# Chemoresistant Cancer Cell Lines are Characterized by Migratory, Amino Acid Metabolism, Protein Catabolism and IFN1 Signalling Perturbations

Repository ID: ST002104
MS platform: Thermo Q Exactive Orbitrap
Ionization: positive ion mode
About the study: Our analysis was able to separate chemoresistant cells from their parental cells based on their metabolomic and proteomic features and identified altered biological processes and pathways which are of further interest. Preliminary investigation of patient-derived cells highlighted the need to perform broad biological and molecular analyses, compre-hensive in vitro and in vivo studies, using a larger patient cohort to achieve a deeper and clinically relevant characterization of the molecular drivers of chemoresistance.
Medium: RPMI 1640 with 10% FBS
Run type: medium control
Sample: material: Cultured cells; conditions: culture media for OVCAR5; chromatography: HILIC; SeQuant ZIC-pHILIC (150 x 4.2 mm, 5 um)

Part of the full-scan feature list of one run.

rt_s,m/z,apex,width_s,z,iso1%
727,223.0327,1.2e6,15,-,-
727,414.1583,1.1e6,11,-,-
727,257.1495,9.1e5,42,-,-
727,257.0743,9.0e5,7,-,-
727,212.1389,5.5e5,7,-,-
727,125.9537,5.4e5,10,-,-
728,118.1045,1.9e6,10,-,-
728,207.0191,1.8e6,15,-,-
728,212.0562,1.2e6,14,-,-
728,344.2545,1.1e6,16,-,-
728,124.0871,1.1e6,22,-,-
728,950.7104,8.7e5,5,-,-
728,88.0757,8.6e5,31,-,-
728,123.0969,8.1e5,14,-,-
728,416.1561,7.1e5,10,-,-
728,117.4398,6.6e5,12,-,-
728,262.0525,4.9e5,15,-,-
729,144.9604,2.0e6,36,-,-
730,172.1334,6.2e5,9,-,-
730,392.1926,5.9e5,4,-,-
731,570.4222,1.2e6,15,-,-
731,182.0926,1.0e6,16,-,-
731,140.0683,7.8e5,14,-,-
731,274.0920,7.6e5,13,-,-
732,330.1770,1.5e6,17,-,-
732,144.9375,9.9e5,7,-,-
732,279.1010,8.2e5,10,-,-
732,229.1182,8.1e5,36,-,-
732,212.8971,6.5e5,7,-,-
732,273.1082,5.7e5,23,-,-
733,130.1591,7.2e5,6,-,-
733,227.1874,7.0e5,45,-,-
733,146.9585,8.4e5,15,-,-
733,324.8256,7.6e5,19,-,-
733,90.0914,5.8e5,5,-,-
733,236.0728,4.6e5,5,-,-
734,215.0353,7.4e5,6,-,-
735,194.1175,2.7e6,113,-,-
735,950.8181,1.3e6,11,-,-
735,344.1336,9.2e5,7,-,-
735,202.0822,6.8e5,8,-,-
736,227.6772,1.3e6,16,-,-
737,144.9357,1.0e6,29,-,-
739,116.7054,3.1e6,8,-,-
739,115.4405,3.0e6,5,-,-
739,502.7103,1.3e6,21,-,-
739,144.1020,1.2e6,16,-,-
740,475.3256,2.6e6,24,-,-
740,220.0226,1.1e6,20,-,-
740,300.2042,7.8e5,6,-,-
741,103.9588,9.2e5,9,-,-
741,145.0268,7.9e5,8,-,-
742,115.4428,2.1e6,4,-,-
742,160.0345,1.4e6,8,-,-
742,164.9815,1.1e6,16,-,-
743,410.1078,9.8e5,8,-,-
743,229.1546,3.0e6,15,-,-
743,237.1478,2.5e6,10,-,-
743,145.0013,2.3e6,34,-,-
743,329.1543,1.2e6,16,-,-
744,157.0974,3.0e6,15,-,-
744,253.1155,2.7e6,10,-,-
744,121.0812,2.2e6,11,-,-
744,368.1789,1.5e6,7,-,-
744,235.9256,1.2e6,15,-,-
744,701.4928,1.1e6,31,-,-
744,202.0823,9.6e5,5,-,-
745,205.0034,2.0e6,14,-,-
745,340.2812,1.2e6,5,-,-
745,246.0297,1.1e6,8,-,-
745,121.0872,8.6e5,12,-,-
746,227.6770,1.4e6,6,-,-
746,488.2965,1.3e6,17,-,-
746,568.4069,9.9e5,15,-,-
747,445.1649,2.1e6,23,-,-
747,408.1107,1.7e6,9,-,-
748,391.2840,8.9e5,66,-,-
751,143.0817,1.2e6,15,-,-
751,167.1039,7.5e5,8,-,-
752,307.9515,3.1e6,18,-,-
752,309.9498,2.9e6,19,-,-
752,950.9320,1.3e6,15,-,-
752,345.9259,7.1e5,6,-,-
752,202.0823,6.5e5,7,-,-
753,297.0934,2.0e6,10,-,-
753,133.0607,1.7e6,15,-,-
753,434.8587,9.6e5,8,-,-
753,182.0927,7.2e5,8,-,-
753,144.9382,6.7e5,5,-,-
753,398.8820,1.1e6,17,-,-
753,396.8838,9.4e5,8,-,-
753,400.2436,9.0e5,15,-,-
754,337.0870,2.1e6,13,-,-
754,130.1591,7.8e5,35,-,-
754,277.2289,5.9e5,5,-,-
755,191.0291,1.7e6,19,-,-
755,277.0893,9.3e5,10,-,-
755,413.2881,7.6e5,15,-,-
755,291.0319,7.6e5,10,-,-
755,375.2387,4.9e5,10,-,-
756,950.8177,1.1e6,11,-,-
756,195.1222,7.9e5,47,-,-
756,305.2284,6.2e5,12,-,-
756,422.7445,5.8e5,10,-,-
757,247.1288,1.1e6,15,-,-
757,333.8113,8.5e5,9,-,-
757,351.2501,6.6e5,13,-,-
757,299.0367,6.4e5,12,-,-
757,335.8094,6.3e5,4,-,-
757,190.1078,5.4e5,15,-,-
757,213.1232,5.4e5,5,-,-
757,472.3764,4.7e5,5,-,-
758,115.0503,7.3e5,10,-,-
758,293.0286,4.9e5,7,-,-
759,951.1531,1.2e6,11,-,-
759,101.0599,1.1e6,15,-,-
759,164.1172,7.3e5,17,-,-
760,164.0920,2.4e6,13,-,-
760,203.0529,1.5e6,10,-,-
761,169.0473,1.7e6,10,-,-
761,232.1906,5.2e5,17,-,-
761,243.1328,5.0e5,6,-,-
762,144.9588,1.2e6,12,-,-
762,349.7664,8.6e5,15,-,-
762,440.1569,6.9e5,8,-,-
762,950.7069,7.7e5,7,3,152
762,279.1588,6.7e5,31,-,-
762,166.9802,5.5e5,24,-,-
763,304.1006,8.5e5,5,-,-
764,366.1157,1.2e6,14,-,-
764,855.9398,7.4e5,9,-,-
765,144.9630,2.3e6,30,-,-
765,344.1339,1.6e6,14,-,-
765,212.0614,9.7e5,10,-,-
765,212.1340,9.3e5,13,-,-
765,212.1226,7.4e5,6,-,-
765,100.1121,6.1e5,84,-,-
765,372.7509,5.5e5,8,-,-
765,212.1743,4.8e5,12,-,-
766,205.1183,3.0e6,15,-,-
766,145.0038,1.9e6,15,-,-
766,134.0813,1.9e6,34,-,-
766,144.9666,1.5e6,10,-,-
766,212.0682,8.4e5,14,-,-
766,356.2793,8.3e5,30,-,-
766,163.1095,5.7e5,10,-,-
766,146.0752,4.7e5,6,-,-
767,350.0877,7.1e5,11,-,-
768,274.0918,1.8e6,20,-,-
768,182.0546,1.6e6,15,-,-
768,182.1122,1.3e6,16,-,-
768,123.0553,7.7e5,14,-,-
768,126.1028,7.5e5,14,-,-
768,227.1873,6.9e5,52,-,-
768,259.0926,4.7e5,11,-,-
769,182.0981,2.7e6,17,-,-
769,95.0605,1.1e6,71,-,-
769,220.0371,1.1e6,15,-,-
769,174.0852,9.3e5,18,-,-
769,121.0648,8.5e5,19,-,-
769,275.0389,7.6e5,26,-,-
769,256.0930,5.3e5,9,-,-
770,182.0679,2.6e6,14,-,-
770,950.8166,1.6e6,13,-,-
770,385.1365,1.3e6,11,-,-
770,161.0920,9.7e5,22,-,-
770,182.1475,8.1e5,13,-,-
770,182.0173,7.1e5,18,-,-
770,262.1287,5.9e5,7,-,-
770,209.1650,5.7e5,14,-,-
770,315.1584,5.1e5,6,-,-
771,394.1718,1.7e6,16,-,-
771,223.1076,1.1e6,16,-,-
771,208.1181,6.9e5,21,-,-
771,176.0611,6.6e5,15,-,-
772,118.0652,1.4e6,15,-,-
772,287.0279,1.3e6,15,-,-
772,314.0845,1.2e6,22,-,-
772,107.0491,9.4e5,19,-,-
772,229.1813,8.0e5,45,-,-
772,128.0708,7.3e5,34,-,-
772,104.9590,7.1e5,15,-,-
772,225.1315,6.8e5,24,-,-
772,324.8657,6.7e5,30,-,-
772,103.9508,5.2e5,17,-,-
772,395.1670,4.9e5,12,-,-
772,328.1057,1.7e6,15,-,-
772,91.0542,8.3e5,17,-,-
772,205.0976,6.8e5,23,-,-
772,422.7437,6.2e5,7,-,-
772,171.0893,5.9e5,31,-,-
772,375.2394,5.6e5,13,-,-
772,92.0582,5.1e5,25,-,-
773,167.0566,1.7e6,15,-,-
773,182.0947,1.7e6,15,-,-
773,276.1956,1.3e6,33,-,-
773,149.0268,1.3e6,12,-,-
773,153.0757,1.1e6,8,-,-
773,1069.6688,1.0e6,9,-,-
773,212.0616,9.0e5,13,-,-
773,145.0993,7.4e5,16,-,-
773,112.0757,4.9e5,7,-,-
774,285.0299,2.2e6,15,-,-
774,294.1183,1.6e6,23,-,-
774,172.0671,1.3e6,12,-,-
774,502.7109,1.2e6,26,-,-
774,182.1430,8.1e5,16,-,-
774,124.0473,7.5e5,20,-,-
774,274.0771,5.3e5,8,-,-
775,226.0450,2.4e6,24,-,-
775,210.8988,1.3e6,57,-,-
775,377.1405,7.4e5,13,-,-
776,147.0253,5.9e5,25,-,-
777,144.9727,2.8e6,92,-,-
777,168.0491,1.4e6,13,-,-
777,383.2173,8.5e5,86,-,-
777,300.2041,8.4e5,20,-,-
777,322.8275,7.5e5,25,-,-
777,416.7789,6.5e5,37,-,-
778,197.0896,2.6e6,22,-,-
778,88.0216,1.1e6,12,-,-
778,145.0075,8.7e5,27,-,-
778,150.0584,7.1e5,43,-,-
778,249.1849,6.1e5,8,-,-
778,146.9647,5.8e5,5,-,-
779,252.0482,5.0e5,11,-,-
780,148.0304,2.4e6,15,-,-
780,176.1112,2.3e6,21,-,-
780,148.0526,1.8e6,14,-,-
780,196.8842,1.5e6,38,-,-
780,120.0114,1.4e6,10,-,-
780,148.0905,7.7e5,17,-,-
780,114.0915,5.4e5,8,-,-
780,372.7508,5.2e5,15,-,-
780,151.0968,4.7e5,15,-,-
781,144.9593,2.4e6,7,-,-
781,156.1021,7.8e5,15,-,-
782,323.8505,2.1e6,86,-,-
782,148.0225,1.5e6,7,-,-
782,148.0589,1.4e6,14,-,-
782,144.9361,1.2e6,35,-,-
782,252.9889,1.2e6,10,-,-
782,146.9595,1.0e6,20,-,-
782,147.9945,8.4e5,13,-,-
782,212.1225,7.5e5,13,-,-
782,147.0281,6.5e5,49,-,-
782,209.1651,6.2e5,14,-,-
782,133.0192,6.1e5,14,-,-
782,235.8735,4.8e5,11,-,-
782,250.9909,1.9e6,15,-,-
782,106.0864,1.4e6,76,-,-
782,277.0893,1.0e6,15,-,-
782,315.1584,7.4e5,49,-,-
782,146.9331,6.2e5,75,-,-
782,600.4050,6.1e5,11,-,-
782,171.1490,5.1e5,44,-,-
783,144.9978,2.2e6,49,-,-
783,191.1028,2.1e6,21,-,-
783,290.2093,1.7e6,17,-,-
783,238.9146,1.7e6,47,-,-
783,150.0469,1.4e6,11,-,-
783,285.8168,1.2e6,31,-,-
783,146.9963,9.8e5,9,-,-
783,349.7663,7.7e5,8,-,-
783,422.7436,5.3e5,14,-,-
784,331.1112,2.6e6,25,-,-
784,414.7808,7.5e5,26,-,-
784,340.2167,6.7e5,13,-,-
784,158.1540,5.4e5,9,-,-
785,325.8487,2.6e6,96,-,-
785,273.0406,1.7e6,31,-,-
785,281.8201,1.7e6,96,-,-
785,88.0757,8.4e5,39,-,-
785,104.9590,7.5e5,13,-,-
785,322.8671,6.4e5,76,-,-
785,186.1240,5.7e5,33,-,-
786,445.1650,1.4e6,13,-,-
786,218.0771,7.7e5,10,-,-
786,161.0380,7.0e5,11,-,-
786,233.8906,6.1e5,16,-,-
786,183.0771,5.3e5,12,-,-
787,131.9618,9.4e5,32,-,-
788,259.0922,2.0e6,15,-,-
788,128.9535,6.4e5,14,-,-
789,162.9845,2.1e6,48,-,-
789,164.9815,1.2e6,30,-,-
789,330.1234,7.0e5,25,-,-
790,144.9595,1.9e6,15,-,-
791,145.0015,2.6e6,11,-,-
791,147.0005,1.3e6,7,-,-
791,277.2295,8.4e5,35,-,-
792,144.9665,2.7e6,10,-,-
792,145.0265,1.2e6,70,-,-
792,178.1225,7.1e5,53,-,-
792,208.1183,4.7e5,6,-,-
793,244.8783,1.9e6,28,-,-
793,146.9925,1.5e6,95,-,-
793,233.0632,9.7e5,21,-,-
793,246.8764,9.0e5,9,-,-
793,166.9801,8.4e5,37,-,-
793,211.9131,4.9e5,8,-,-
794,121.9581,1.3e6,49,-,-
794,856.0384,1.1e6,13,-,-
794,318.1296,8.9e5,23,-,-
794,351.2501,8.4e5,25,-,-
794,331.8128,6.3e5,16,-,-
794,97.9914,5.4e5,15,-,-
794,229.0930,5.3e5,10,-,-
794,146.9350,4.8e5,25,-,-
795,146.9897,1.9e6,43,-,-
795,130.0862,1.4e6,22,-,-
795,855.6373,1.2e6,5,-,-
795,143.0815,7.5e5,10,-,-
795,424.7414,6.1e5,11,-,-
795,375.2396,5.5e5,8,-,-
796,146.9682,1.5e6,55,-,-
796,233.8902,7.2e5,8,-,-
796,212.1287,6.6e5,11,-,-
797,123.9644,2.7e6,94,-,-
797,242.8805,1.6e6,24,-,-
797,951.3745,8.7e5,6,-,-
797,209.1652,7.6e5,6,-,-
797,302.0706,7.2e5,15,-,-
797,125.9536,6.8e5,20,-,-
797,251.0750,5.8e5,5,-,-
798,310.1326,2.4e6,26,-,-
798,377.1405,1.2e6,14,-,-
798,855.7382,1.1e6,9,-,-
798,124.0869,1.1e6,46,-,-
798,166.0386,7.6e5,8,-,-
798,160.1808,6.6e5,16,-,-
798,151.8615,6.4e5,25,-,-
798,212.0560,5.7e5,13,-,-
799,950.7107,1.5e6,7,-,-
799,168.0566,8.1e5,14,-,-
799,102.0550,4.9e5,14,-,-
801,856.1365,6.2e5,6,-,-
801,209.9146,6.0e5,27,-,-
801,118.0824,4.8e5,11,-,-
802,504.7093,1.2e6,76,-,-
802,275.0386,7.6e5,24,-,-
802,160.0967,5.0e5,11,-,-
802,144.9382,9.9e5,23,-,-
802,389.1662,5.6e5,11,-,-
803,117.0660,2.1e6,14,-,-
803,340.2169,7.9e5,10,-,-
803,269.0018,7.6e5,10,-,-
803,315.0432,7.6e5,35,-,-
803,180.0949,5.9e5,5,-,-
803,217.0332,5.7e5,13,-,-
803,144.1031,4.9e5,12,-,-
804,415.1434,1.2e6,36,-,-
805,1069.5457,7.9e5,11,-,-
805,392.1049,5.8e5,9,-,-
805,188.1756,5.7e5,7,-,-
806,212.1284,1.5e6,11,-,-
806,194.0846,9.2e5,50,-,-
806,385.1502,9.0e5,19,-,-
806,232.1907,5.7e5,5,-,-
807,252.1076,1.3e6,15,-,-
807,144.9350,1.2e6,65,-,-
807,145.0070,1.1e6,11,-,-
807,413.0840,1.0e6,19,-,-
807,97.0285,7.8e5,15,-,-
807,390.1050,7.4e5,18,-,-
807,146.0529,6.0e5,15,-,-
807,249.1847,5.9e5,42,-,-
807,624.1709,5.4e5,12,-,-
808,144.9605,2.8e6,15,-,-
808,181.0901,2.6e6,17,-,-
808,163.0603,2.5e6,23,-,-
808,229.1182,2.3e6,68,-,-
808,212.0560,2.0e6,12,-,-
808,203.0163,1.5e6,10,-,-
808,146.9584,1.3e6,9,-,-
808,351.1584,1.1e6,15,-,-
808,225.1315,6.4e5,44,-,-
808,375.2387,5.9e5,11,-,-
809,391.1015,2.6e6,22,-,-
809,304.1003,1.9e6,5,-,-
809,951.1544,7.0e5,5,-,-
809,212.1806,6.3e5,11,-,-
809,115.0390,5.9e5,15,-,-
811,194.1025,3.4e6,34,-,-
811,212.0741,2.7e6,45,-,-
811,203.0330,1.7e6,20,-,-
811,1069.6702,8.8e5,15,-,-
811,284.0105,7.9e5,24,-,-
811,99.0441,5.6e5,25,-,-
811,203.0913,4.6e5,6,-,-
812,205.0575,2.9e6,19,-,-
812,212.1227,1.4e6,24,-,-
812,146.9962,9.9e5,10,-,-
812,950.5993,9.6e5,15,-,-
812,203.0786,9.4e5,10,-,-
812,219.0974,8.9e5,13,-,-
812,305.5879,8.4e5,10,-,-
812,349.7657,7.4e5,17,-,-
812,212.0783,1.9e6,29,-,-
812,176.0918,1.3e6,15,-,-
